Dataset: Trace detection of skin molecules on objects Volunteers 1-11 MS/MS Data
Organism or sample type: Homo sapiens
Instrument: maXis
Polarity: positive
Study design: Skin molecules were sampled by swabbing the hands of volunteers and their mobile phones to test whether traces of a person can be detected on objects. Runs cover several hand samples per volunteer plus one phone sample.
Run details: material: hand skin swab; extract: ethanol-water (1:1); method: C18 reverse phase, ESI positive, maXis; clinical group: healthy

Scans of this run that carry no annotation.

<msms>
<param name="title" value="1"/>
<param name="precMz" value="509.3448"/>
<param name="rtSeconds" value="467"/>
<mz>90.0636 111.1193 127.1507 133.0812 137.0959 149.1350 166.0930 177.1064 201.1511 211.1190 225.1107 239.2355 257.2474 257.2708 265.2637 313.2748 355.1949 395.2250 395.2746 395.7183 396.2641 493.4102 496.8474 506.3415 507.3232 507.3643 507.4137 509.3452</mz>
<I>9 9 9 16 10 9 9 17 9 9 11 18 17 10 10 15 10 10 57 9 15 12 10 9 28 22 15 100</I>
</msms>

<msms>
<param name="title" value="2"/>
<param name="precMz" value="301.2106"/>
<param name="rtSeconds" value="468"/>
<mz>100.1180 125.1335 135.0703 159.8070 175.2195 183.1609 190.7697 216.9234 235.1326 239.2155 240.2378 258.2481 259.1509 259.2629 273.1538 275.2583 276.2511 278.9465 299.3054 301.2139</mz>
<I>26 20 24 35 4 28 18 15 25 22 19 56 23 14 27 28 26 15 17 100</I>
</msms>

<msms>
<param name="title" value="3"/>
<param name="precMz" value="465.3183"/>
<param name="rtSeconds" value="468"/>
<mz>90.9764 133.0850 188.1013 195.1208 201.1819 215.1168 236.0973 244.9620 295.1933 297.2376 303.1577 313.2024 316.9941 327.1665 329.6932 331.2148 352.2394 355.2582 372.3277 395.2807 396.2762 398.2699 427.3564 445.3741 446.3637 449.3882 463.3499 465.3200</mz>
<I>10 10 12 9 11 11 8 10 9 10 9 9 10 11 11 11 12 12 10 36 13 9 9 11 10 11 13 100</I>
</msms>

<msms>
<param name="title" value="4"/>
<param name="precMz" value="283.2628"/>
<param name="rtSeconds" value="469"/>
<mz>81.0694 85.1007 93.0691 95.0893 97.1012 107.0812 111.0788 111.1193 115.0759 125.0986 125.1491 135.1189 139.1118 143.1032 149.1319 157.1221 163.1566 170.1987 171.1403 185.1583 202.8981 209.1929 211.2056 223.2375 240.2350 247.2481 248.2492 265.2491</mz>
<I>58 72 37 40 70 40 69 37 35 62 36 37 40 36 69 70 41 44 58 89 40 63 42 43 37 34 60 100</I>
</msms>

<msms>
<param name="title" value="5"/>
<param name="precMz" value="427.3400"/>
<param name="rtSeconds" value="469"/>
<mz>78.0052 87.0447 97.0631 106.9986 121.0252 141.1353 149.1398 161.1349 173.0806 189.1634 193.7758 235.1968 271.2475 299.2712 317.2954 325.3268 332.2189 338.3334 350.3870 384.3550 387.2849 389.3151 390.3321 399.2313 406.3603 425.2857 425.3274 427.3400</mz>
<I>8 7 6 7 9 7 8 13 7 10 7 8 7 6 7 6 11 15 7 6 7 6 8 6 6 19 13 100</I>
</msms>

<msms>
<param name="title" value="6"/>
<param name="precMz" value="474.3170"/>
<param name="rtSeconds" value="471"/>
<mz>95.0845 133.0830 150.1422 153.0071 177.1071 179.1085 194.9793 197.1543 206.0978 207.1499 245.1553 319.1973 322.7391 327.2568 328.3082 351.6988 360.3248 397.3539 406.3335 407.3393 432.5117 437.2274 463.8286 471.3074 471.3712 472.3183 472.3655 474.3139</mz>
<I>6 7 7 7 8 7 8 8 9 7 6 9 7 8 9 8 13 9 12 11 11 7 8 10 35 6 29 100</I>
</msms>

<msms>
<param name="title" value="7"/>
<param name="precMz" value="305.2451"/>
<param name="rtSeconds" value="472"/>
<mz>145.0967 168.1137 171.1028 263.2363 287.2655 289.1564 291.9499 301.8329 302.8150 303.0781 303.2304 305.2439</mz>
<I>18 13 24 9 15 12 11 6 7 15 13 100</I>
</msms>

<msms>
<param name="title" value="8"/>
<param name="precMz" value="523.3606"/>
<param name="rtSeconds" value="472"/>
<mz>103.0426 125.1312 192.1043 210.0768 211.0924 229.0907 245.1426 257.2494 265.1144 267.1263 285.0316 287.2756 305.9100 313.2710 317.2917 335.2572 341.8653 355.2957 435.0630 441.4750 501.4102 504.3226 504.4208 520.3343 520.3648 521.2971 521.3425 523.3616</mz>
<I>4 4 4 4 13 4 4 5 4 6 4 4 5 8 6 4 5 5 4 5 4 6 4 4 5 4 20 100</I>
</msms>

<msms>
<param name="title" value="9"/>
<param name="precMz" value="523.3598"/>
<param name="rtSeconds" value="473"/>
<mz>123.0465 133.0851 140.9628 154.1679 166.0852 171.1288 209.0828 211.0956 220.0042 257.2462 263.1266 313.2721 314.2817 323.3608 326.3002 327.3141 389.3109 390.2887 415.7756 441.3521 463.3529 464.3081 477.2714 519.2195 519.8406 520.3513 521.3486 523.3605</mz>
<I>4 3 4 3 3 4 6 3 3 3 3 4 3 3 3 3 3 4 4 3 3 3 3 3 4 3 13 100</I>
</msms>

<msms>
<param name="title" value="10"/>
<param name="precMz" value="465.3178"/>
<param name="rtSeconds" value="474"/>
<mz>83.0664 85.0980 135.1212 153.0524 184.8876 189.1278 199.1419 210.1143 234.7759 254.1486 285.2365 313.2741 314.2680 321.2007 326.1565 327.2239 336.2694 336.3351 340.7263 350.3607 351.1877 395.2734 396.2896 407.3392 432.3252 461.0614 463.3823 465.3186</mz>
<I>6 8 6 7 6 7 8 7 6 12 6 18 8 7 8 7 6 6 11 6 7 22 8 11 8 7 7 100</I>
</msms>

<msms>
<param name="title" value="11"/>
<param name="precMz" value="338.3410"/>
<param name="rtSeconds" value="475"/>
<mz>95.0903 98.0946 100.0738 114.0867 125.0980 135.1190 137.1355 156.1401 162.1439 163.1521 171.1160 178.1728 184.1638 189.0022 190.1139 193.1950 212.0825 222.2818 229.0458 233.2215 239.2004 251.2433 254.2871 282.2852 283.2785 296.2820 321.3218 338.3403</mz>
<I>14 14 29 18 17 13 20 13 16 14 15 15 13 15 21 15 14 13 17 14 13 16 14 18 16 16 20 100</I>
</msms>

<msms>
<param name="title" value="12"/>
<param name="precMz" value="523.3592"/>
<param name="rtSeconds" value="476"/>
<mz>107.0810 125.0580 188.1064 193.0789 209.0751 211.0904 216.0984 227.0935 227.1235 233.1335 313.2734 339.2891 349.1857 368.3476 369.3943 388.2722 395.2279 407.3274 422.3924 433.0539 441.3688 442.3452 453.3515 505.3510 509.3740 520.0952 521.3474 523.3598</mz>
<I>3 3 4 3 3 8 3 4 4 3 4 5 4 3 3 4 4 4 3 3 6 3 3 4 4 3 17 100</I>
</msms>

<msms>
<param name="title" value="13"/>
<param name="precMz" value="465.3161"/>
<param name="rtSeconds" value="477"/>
<mz>87.0429 135.0496 153.0540 188.9419 202.0236 209.0865 209.1469 233.0179 272.9831 293.1815 313.2724 314.2595 321.1937 327.2320 327.2706 335.2559 339.2213 339.2815 341.2112 394.2897 394.9549 395.2079 395.2909 430.2891 461.2748 462.3664 463.3386 465.3187</mz>
<I>7 9 7 6 6 11 8 6 7 7 10 6 10 7 6 6 6 6 7 6 7 6 6 8 6 6 10 100</I>
</msms>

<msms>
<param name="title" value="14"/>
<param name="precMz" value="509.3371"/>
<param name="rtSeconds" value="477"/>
<mz>117.0908 125.1313 156.1077 158.9258 161.1121 177.1177 192.7776 210.0510 210.1116 221.2066 230.1668 235.1632 243.1538 251.2810 259.1767 269.2237 279.1460 315.2263 353.1922 430.3427 466.3505 469.3595 474.3139 491.2946 498.9907 506.3669 507.3710 509.3361</mz>
<I>8 10 9 9 8 8 7 9 8 7 6 8 9 13 7 8 7 7 8 8 6 6 8 6 7 7 8 100</I>
</msms>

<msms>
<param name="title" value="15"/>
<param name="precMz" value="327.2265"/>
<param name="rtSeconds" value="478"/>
<mz>109.1032 125.0980 171.1029 177.0462 207.1669 239.2464 240.9507 247.2367 248.2415 252.2372 258.7382 263.2719 266.2516 267.2400 273.2559 281.2434 283.1512 283.2616 284.2633 284.2902 286.1746 287.2050 299.2498 309.3078 325.2438 325.2844 327.2289</mz>
<I>23 23 19 10 16 18 30 17 25 17 26 22 24 13 24 17 14 15 12 17 23 15 17 24 22 25 100</I>
</msms>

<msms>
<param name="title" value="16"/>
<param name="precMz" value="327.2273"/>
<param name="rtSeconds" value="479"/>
<mz>181.1585 183.1745 186.1555 266.0027 266.2492 285.9559 289.1473 309.3253 311.2943 317.6923 325.1624 325.2234 325.2664 327.2312</mz>
<I>23 18 18 16 7 14 19 20 24 12 14 24 21 100</I>
</msms>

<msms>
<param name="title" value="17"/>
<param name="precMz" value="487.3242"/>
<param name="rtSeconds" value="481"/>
<mz>106.0461 135.0472 135.1165 153.1251 175.0958 224.0940 239.1448 242.1499 259.1733 271.2703 282.1779 315.1731 333.8084 344.2266 358.0001 373.2378 400.2530 419.1933 421.2912 422.3551 425.3277 445.3700 450.4548 484.1436 484.9229 485.3537 485.5679 487.3276</mz>
<I>12 14 13 11 14 13 15 12 12 14 17 14 12 11 14 12 16 17 13 12 12 13 12 15 12 79 12 100</I>
</msms>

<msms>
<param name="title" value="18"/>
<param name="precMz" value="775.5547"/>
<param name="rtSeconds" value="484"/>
<mz>145.1112 187.2046 192.1404 226.9616 242.2151 349.2600 350.3015 392.3271 406.3207 418.3227 471.0657 547.2051 580.3528 670.4703 703.3178 705.5081 706.5210 707.5279 707.6337 721.6862 747.4353 755.8215 757.9117 759.5223 761.5391 772.0047 773.4473 775.5557</mz>
<I>2 3 3 2 2 2 2 2 4 3 2 2 2 3 3 5 3 3 2 3 3 2 5 3 4 2 2 100</I>
</msms>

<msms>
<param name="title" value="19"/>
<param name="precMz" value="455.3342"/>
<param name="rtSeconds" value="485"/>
<mz>83.0865 89.0605 95.0923 101.0976 139.0379 146.0687 151.0771 174.1472 182.9243 188.1064 211.1248 214.1555 264.8169 275.1596 279.9442 327.0878 327.2964 338.3336 345.2314 395.2200 406.1681 411.1697 413.2574 423.2716 438.3969 453.2159 453.3464 455.3340</mz>
<I>10 9 11 9 11 10 9 10 16 11 23 11 10 9 10 13 8 9 8 13 8 13 10 12 10 11 8 100</I>
</msms>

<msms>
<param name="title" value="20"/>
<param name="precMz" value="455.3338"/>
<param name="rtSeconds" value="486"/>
<mz>89.0604 134.1060 137.1308 162.0173 173.0807 188.1064 188.1555 199.1421 220.9346 235.2030 271.2673 295.2662 297.2174 315.2265 327.2896 337.7924 341.2335 369.1229 370.1285 372.1555 386.2213 387.2695 394.1966 411.3271 421.2812 427.4967 453.3338 455.3343</mz>
<I>11 15 15 11 11 15 13 13 13 12 10 10 9 14 11 10 12 10 15 9 11 12 12 11 12 9 32 100</I>
</msms>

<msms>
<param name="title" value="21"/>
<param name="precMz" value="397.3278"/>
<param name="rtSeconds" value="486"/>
<mz>108.0898 131.8880 135.1236 156.1450 183.7996 221.2038 234.1976 255.2090 264.1344 268.1969 274.2564 279.0997 283.6971 299.2679 318.1500 323.6653 327.2209 331.1795 352.3593 353.2404 355.2587 363.2807 379.1519 395.1844 395.2305 395.2808 395.3900 397.3296</mz>
<I>5 6 5 7 4 6 6 5 5 5 7 6 4 5 2 4 7 3 4 4 6 3 4 5 7 5 3 100</I>
</msms>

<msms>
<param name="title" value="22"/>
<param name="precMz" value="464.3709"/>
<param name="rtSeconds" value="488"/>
<mz>85.1000 90.9776 99.0523 120.0623 133.0853 219.2233 235.2457 242.2130 243.2190 270.2466 298.2794 299.2773 326.3112 327.2136 327.3072 341.3253 349.2637 353.3013 372.3210 372.3895 397.3460 418.3389 419.3158 425.2918 444.2798 454.3259 462.3190 464.3701</mz>
<I>11 11 11 10 11 10 11 59 9 15 28 12 9 9 10 10 13 26 10 9 15 14 10 10 11 11 11 100</I>
</msms>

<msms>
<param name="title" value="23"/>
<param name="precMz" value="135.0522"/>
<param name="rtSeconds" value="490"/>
<mz>107.0501 117.9706 128.1236 135.0522</mz>
<I>44 33 42 100</I>
</msms>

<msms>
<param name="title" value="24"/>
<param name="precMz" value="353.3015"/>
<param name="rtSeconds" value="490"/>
<mz>99.0641 101.0356 113.0755 117.0672 129.0686 130.0783 131.0862 150.9304 153.1227 159.1265 187.0875 189.0349 194.1180 285.9458 304.1248 310.3125 313.2906 319.3429 328.3333 331.3029 332.3029 338.2090 349.3230 349.3639 349.6874 351.2120 351.3423 353.3025</mz>
<I>8 6 8 9 7 11 16 10 6 8 8 12 10 8 9 8 8 6 11 31 13 11 7 7 11 9 8 100</I>
</msms>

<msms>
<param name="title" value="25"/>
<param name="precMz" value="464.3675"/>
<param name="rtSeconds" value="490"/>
<mz>107.9636 127.0161 133.1151 223.9096 226.9555 227.9483 230.8794 239.1538 242.2101 270.2363 271.2541 298.2742 298.2857 299.2793 329.2404 339.3402 374.3108 375.3466 396.2010 397.2785 408.6528 418.3372 419.3258 420.2774 428.3564 460.1137 462.4588 464.3695</mz>
<I>37 27 33 27 23 27 31 28 22 33 25 43 26 30 27 23 23 21 37 30 37 29 21 34 21 21 33 100</I>
</msms>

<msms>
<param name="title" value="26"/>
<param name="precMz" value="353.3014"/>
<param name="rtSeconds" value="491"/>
<mz>79.0026 95.0883 98.9810 107.0830 113.0769 116.0622 127.0968 131.0874 133.0852 141.0596 164.8547 168.1447 185.0311 203.1927 211.1969 236.2013 291.2707 295.2728 296.2989 310.3054 313.2835 314.2947 327.9730 331.2981 332.3064 335.2964 351.3483 353.3022</mz>
<I>12 13 8 10 21 15 12 10 9 11 9 11 7 10 14 15 8 9 14 10 6 9 5 39 13 11 14 100</I>
</msms>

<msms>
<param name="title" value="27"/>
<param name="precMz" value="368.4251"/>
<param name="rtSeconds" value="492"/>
<mz>87.0781 95.0837 97.1023 101.0576 119.0835 123.1237 137.1284 145.0956 155.0756 159.1144 161.1298 163.1507 184.8877 199.1476 219.2261 224.9852 243.9639 252.8788 272.2540 301.2079 315.3039 325.3274 327.2998 338.9042 366.1352 366.2813 366.4450 368.4251</mz>
<I>4 6 4 5 4 3 5 5 6 4 4 5 4 5 4 5 6 5 5 6 4 5 3 6 5 4 4 100</I>
</msms>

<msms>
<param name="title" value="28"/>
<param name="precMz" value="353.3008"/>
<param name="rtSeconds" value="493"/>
<mz>80.9520 93.0704 98.9869 99.0601 117.0714 131.0874 137.0911 149.0839 181.1932 188.1444 245.0710 286.1778 295.2795 303.3136 311.2696 311.3362 313.2934 331.3085 332.3094 333.3110 349.3191 350.3421 351.2249 351.3478 351.4225 353.2997</mz>
<I>15 16 15 15 31 16 14 14 9 7 7 11 12 10 12 3 17 26 11 11 17 12 4 11 4 100</I>
</msms>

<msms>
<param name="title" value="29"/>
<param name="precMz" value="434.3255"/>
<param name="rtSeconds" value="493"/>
<mz>87.0447 107.0686 113.0585 120.0796 134.1058 138.9792 154.9864 172.0563 177.1092 184.8849 228.1585 235.1723 251.1706 267.0903 309.1887 315.2720 329.1915 357.3306 358.3841 374.2414 388.3242 393.2806 395.2473 409.2801 413.3015 419.3666 431.1227 434.3264</mz>
<I>12 7 11 12 12 12 19 9 19 13 15 17 7 12 17 16 15 12 3 14 20 15 10 9 16 11 5 100</I>
</msms>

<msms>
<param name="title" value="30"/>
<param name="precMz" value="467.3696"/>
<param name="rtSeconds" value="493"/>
<mz>139.1128 149.1009 155.0136 173.0909 209.1238 211.2055 216.1800 226.2548 239.2402 242.2117 243.2131 244.1813 298.2698 311.3117 313.2940 327.0731 329.2709 390.3751 401.2586 424.3440 425.3032 428.3685 435.3244 451.3206 464.3607 465.3235 465.3628 467.3710</mz>
<I>7 6 7 8 8 5 6 5 6 10 11 10 10 5 7 5 6 5 5 6 6 5 6 6 9 14 23 100</I>
</msms>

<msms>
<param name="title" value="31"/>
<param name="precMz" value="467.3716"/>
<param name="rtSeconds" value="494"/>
<mz>99.0462 141.0925 155.1819 158.9657 187.0899 189.1577 191.1075 228.2003 239.1999 242.2101 243.2265 260.0992 263.2038 298.2635 303.9510 340.1058 341.3357 368.7935 396.1331 415.4062 422.3996 427.2985 435.3738 464.3672 465.0837 465.2912 465.3758 467.3686</mz>
<I>7 7 9 5 8 5 5 7 6 13 6 5 8 17 6 7 7 5 5 5 6 5 8 12 9 12 20 100</I>
</msms>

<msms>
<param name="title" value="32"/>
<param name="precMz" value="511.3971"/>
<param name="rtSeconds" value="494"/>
<mz>143.1078 145.1037 147.1159 177.1174 213.1086 217.1400 221.1471 245.0707 249.1476 252.1294 329.2380 337.2728 357.2024 360.1895 400.2447 424.3066 450.3319 475.3696 491.3864 496.4032 508.6660 509.0632 509.3332 509.3871 509.5345 509.6532 509.8398 511.3976</mz>
<I>6 5 5 5 4 4 4 4 4 7 5 5 4 4 5 4 6 4 4 4 6 5 10 7 4 7 4 100</I>
</msms>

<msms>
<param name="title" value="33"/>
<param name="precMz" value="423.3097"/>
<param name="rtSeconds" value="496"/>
<mz>115.0764 147.1184 149.0449 149.1250 170.9960 173.1117 216.9496 220.9490 221.0377 241.2004 243.9449 250.1784 259.1507 273.2292 279.3085 285.2564 297.2579 309.1220 309.2059 311.3079 341.2475 350.3753 359.1974 378.8297 381.3190 385.2361 421.3146 423.3069</mz>
<I>21 13 15 15 21 16 14 19 14 15 14 13 15 13 17 20 21 17 18 15 17 19 19 18 14 13 17 100</I>
</msms>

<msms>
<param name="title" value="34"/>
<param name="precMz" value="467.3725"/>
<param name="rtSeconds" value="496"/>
<mz>90.9755 93.0704 95.0804 111.0751 129.0526 153.0585 171.1208 183.0396 201.1648 204.0269 205.1904 211.2169 243.2164 249.1476 261.1331 279.1257 310.2560 321.3323 400.7183 402.3643 409.3534 424.3317 425.3318 464.2177 464.3178 465.3045 465.3671 467.3711</mz>
<I>11 8 12 12 8 9 9 8 12 8 10 13 12 12 9 8 9 9 10 9 19 20 9 11 9 11 35 100</I>
</msms>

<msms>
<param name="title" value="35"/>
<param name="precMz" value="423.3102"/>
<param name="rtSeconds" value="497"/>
<mz>107.0849 125.0889 185.1310 191.1406 226.1888 244.0444 257.0993 277.1753 281.1163 285.2411 286.2381 289.2441 317.3163 339.3434 341.2292 353.2889 355.0556 359.2465 361.2094 365.3680 373.9602 375.2228 385.2791 395.2113 404.2696 421.2233 421.3097 423.3102</mz>
<I>16 12 13 9 11 16 9 12 12 11 11 11 11 13 15 12 10 12 10 12 10 9 9 13 13 11 42 100</I>
</msms>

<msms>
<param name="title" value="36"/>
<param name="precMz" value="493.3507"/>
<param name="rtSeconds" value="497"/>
<mz>90.9774 141.0973 181.0813 181.1181 227.1290 256.2294 270.1542 277.7186 290.2327 294.2856 358.2934 381.2492 421.4193 423.3078 425.3269 430.3339 431.3412 433.3593 444.3587 449.3154 453.3294 456.3155 469.3613 487.3432 487.7867 491.3582 491.4237 493.3450</mz>
<I>11 14 37 16 10 13 18 12 10 13 15 15 12 16 17 13 10 10 14 11 13 10 11 12 13 15 19 100</I>
</msms>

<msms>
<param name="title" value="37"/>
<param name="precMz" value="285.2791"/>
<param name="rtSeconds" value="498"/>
<mz>83.0519 89.0568 97.0670 103.0729 117.0886 131.1093 159.1339 201.1114 211.1766 217.0757 234.9831 243.1288 265.2601 285.2761</mz>
<I>34 100 30 31 43 77 28 33 4 9 23 26 25 99</I>
</msms>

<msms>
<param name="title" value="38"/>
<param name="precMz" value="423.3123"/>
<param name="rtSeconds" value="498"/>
<mz>99.0799 109.1062 112.0752 121.1039 137.1330 143.0008 145.1038 152.9971 159.1113 201.0408 226.9643 243.2094 259.2405 301.6739 302.9742 315.3072 327.3104 335.2598 341.2330 359.2052 360.2010 377.2174 377.2677 385.3027 399.0521 421.2276 421.3099 423.3098</mz>
<I>5 8 7 8 8 5 6 5 7 5 8 7 7 7 7 6 10 6 5 9 7 9 6 5 5 6 16 100</I>
</msms>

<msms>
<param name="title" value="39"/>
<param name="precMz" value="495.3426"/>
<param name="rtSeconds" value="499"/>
<mz>115.1085 158.9670 181.0861 215.1168 217.1138 226.9475 229.1388 292.1979 292.9566 294.2771 294.3028 295.2828 312.2844 329.2708 339.2879 356.2785 377.2986 403.2188 425.3235 427.1877 439.3162 449.9145 470.1978 486.4438 492.3785 493.2181 493.3520 493.4655</mz>
<I>24 32 40 26 28 49 29 22 33 25 29 30 22 30 26 25 28 36 41 26 20 19 32 27 25 23 100 23</I>
</msms>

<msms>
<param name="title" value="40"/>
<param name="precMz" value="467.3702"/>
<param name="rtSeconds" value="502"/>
<mz>105.0246 109.1032 126.0072 183.9424 214.1845 246.1651 251.1644 286.2115 317.2033 329.2364 335.2200 363.3373 398.9372 411.3550 421.3218 423.0750 423.3286 424.3646 425.2418 425.3648 429.3052 447.6775 450.3579 464.3597 465.2259 465.2852 465.3417 467.3715</mz>
<I>14 21 20 18 14 16 28 14 14 16 15 18 14 20 16 19 14 16 15 16 17 18 14 17 14 20 31 100</I>
</msms>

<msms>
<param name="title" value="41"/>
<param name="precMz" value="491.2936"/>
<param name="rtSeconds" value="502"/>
<mz>90.9813 153.0513 185.1095 205.1053 209.1440 256.1947 275.1694 286.9489 290.1924 335.2090 341.3004 359.2545 375.2464 406.3242 423.3093 423.3585 424.3067 433.3516 465.9554 469.4136 474.3821 480.4095 483.0810 488.2882 488.3585 488.8465 489.3875 489.4295</mz>
<I>38 29 39 33 44 28 27 33 33 41 35 39 43 30 100 34 38 30 52 36 31 36 33 31 43 29 34 31</I>
</msms>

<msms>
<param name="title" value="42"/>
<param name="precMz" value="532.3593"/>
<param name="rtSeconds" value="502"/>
<mz>133.0829 139.0801 158.9657 181.0595 228.1316 254.1424 255.1612 257.1635 279.1328 329.2407 341.3032 377.2217 380.2912 395.2278 432.3462 441.3333 467.2272 476.4248 483.2386 512.4622 521.3067 521.3793 521.8472 529.3250 529.4211 530.2268 530.3861 532.3580</mz>
<I>4 4 4 5 4 5 5 5 4 4 4 4 6 4 4 4 5 4 4 5 4 4 5 4 4 5 6 100</I>
</msms>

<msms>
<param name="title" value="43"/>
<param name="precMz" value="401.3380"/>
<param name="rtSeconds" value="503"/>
<mz>103.0709 123.1172 137.1378 175.1565 183.1153 187.1066 189.1270 193.1949 203.1503 211.1508 216.1421 218.1497 271.2377 281.2201 285.0990 285.2414 297.3030 303.2446 308.2908 313.2709 314.2948 321.0191 365.3229 381.3469 383.3280 384.3524 399.2274 401.3378</mz>
<I>17 22 22 20 21 21 20 26 18 35 20 21 20 19 21 23 22 20 21 19 23 25 22 17 18 23 21 100</I>
</msms>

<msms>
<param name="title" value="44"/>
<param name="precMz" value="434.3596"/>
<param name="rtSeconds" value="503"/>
<mz>154.9791 182.8920 183.1718 221.0676 249.1637 263.2462 267.1003 269.1291 273.2560 306.2478 312.2952 330.9803 342.3033 363.0872 364.9352 368.8706 385.2563 388.3401 389.3557 390.3557 391.3506 408.3072 414.3861 430.4253 431.8170 432.3462 432.3917 434.3603</mz>
<I>10 11 8 9 16 13 14 12 13 8 12 12 9 12 11 9 7 25 8 10 13 9 9 7 12 11 12 100</I>
</msms>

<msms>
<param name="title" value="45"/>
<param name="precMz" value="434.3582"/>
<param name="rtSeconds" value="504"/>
<mz>90.0523 113.0946 116.0816 159.9681 201.1173 253.1668 260.1543 268.1805 271.2542 320.9266 355.3748 363.3224 388.3191 388.3539 389.3654 399.3229 407.3233 414.3012 418.2861 432.2719 432.3008 432.3525 434.3596</mz>
<I>22 33 29 41 31 38 5 5 34 30 28 35 36 75 42 19 35 48 27 19 41 52 100</I>
</msms>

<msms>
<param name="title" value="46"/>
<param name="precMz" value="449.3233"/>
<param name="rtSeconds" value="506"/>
<mz>97.0651 102.0698 161.1273 188.9884 189.0103 249.2611 257.1826 276.8282 330.2607 333.2312 337.8946 353.8318 358.3015 360.3373 369.2757 384.4604 390.8196 401.8346 403.1673 409.3037 410.3393 411.3615 412.9097 429.3821 446.8659 447.3451 447.7408 449.3221</mz>
<I>11 13 9 10 7 10 3 3 9 7 8 3 10 7 2 3 7 5 5 6 6 4 3 6 6 10 3 100</I>
</msms>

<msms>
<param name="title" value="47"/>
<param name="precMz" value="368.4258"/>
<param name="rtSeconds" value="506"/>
<mz>90.9738 101.0596 111.0418 181.1960 198.0770 228.2067 235.1450 271.1559 280.2737 324.3382 329.2459 360.0995 365.3647 365.6994 366.3755 368.4244</mz>
<I>8 9 9 11 6 8 4 7 11 7 5 7 11 7 6 100</I>
</msms>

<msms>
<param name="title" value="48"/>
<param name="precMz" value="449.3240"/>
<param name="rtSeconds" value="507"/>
<mz>97.1003 125.1113 146.0903 149.0936 156.1325 175.0407 184.0962 211.1449 228.9133 249.1637 257.2240 259.0230 312.2741 337.2733 359.2394 372.8270 377.2989 398.8578 403.7824 404.3080 408.8217 409.3004 447.2158 447.2526 447.2863 447.3455 447.7533 449.3230</mz>
<I>9 7 9 11 9 7 11 8 9 7 8 9 9 8 7 12 8 7 7 8 12 7 8 9 8 8 8 100</I>
</msms>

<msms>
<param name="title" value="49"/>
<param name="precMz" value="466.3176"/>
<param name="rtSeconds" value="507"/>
<mz>85.1018 103.0406 133.0860 235.1266 250.1976 253.3186 257.9614 259.0390 275.1364 329.1929 336.7548 349.1669 352.7998 355.2509 359.7259 395.2277 397.8098 420.2977 421.2116 423.2345 423.3000 423.3286 425.2910 437.2273 455.8234 463.3377 464.2992 466.3178</mz>
<I>5 7 15 7 5 6 7 5 6 9 7 5 5 6 6 6 6 6 5 7 5 7 8 5 8 7 7 100</I>
</msms>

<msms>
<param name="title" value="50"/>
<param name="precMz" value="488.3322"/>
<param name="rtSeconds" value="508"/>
<mz>90.9718 95.0883 158.9584 195.1236 209.9588 231.2089 258.1945 291.2164 306.8989 314.1748 351.2101 351.7023 406.3321 413.2935 420.8809 423.2998 447.2735 469.4566 477.3410 477.8235 485.3625 486.3576 488.3306</mz>
<I>5 10 4 7 5 6 5 8 4 5 5 7 6 5 5 7 4 4 4 7 7 6 100</I>
</msms>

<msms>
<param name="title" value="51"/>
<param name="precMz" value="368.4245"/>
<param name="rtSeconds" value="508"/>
<mz>90.9813 95.0805 145.1231 219.0082 221.8519 243.8831 270.3180 301.9677 326.1709 333.2891 348.2383 366.2965 366.3651 368.4256</mz>
<I>8 6 6 7 6 8 4 8 10 6 7 10 7 100</I>
</msms>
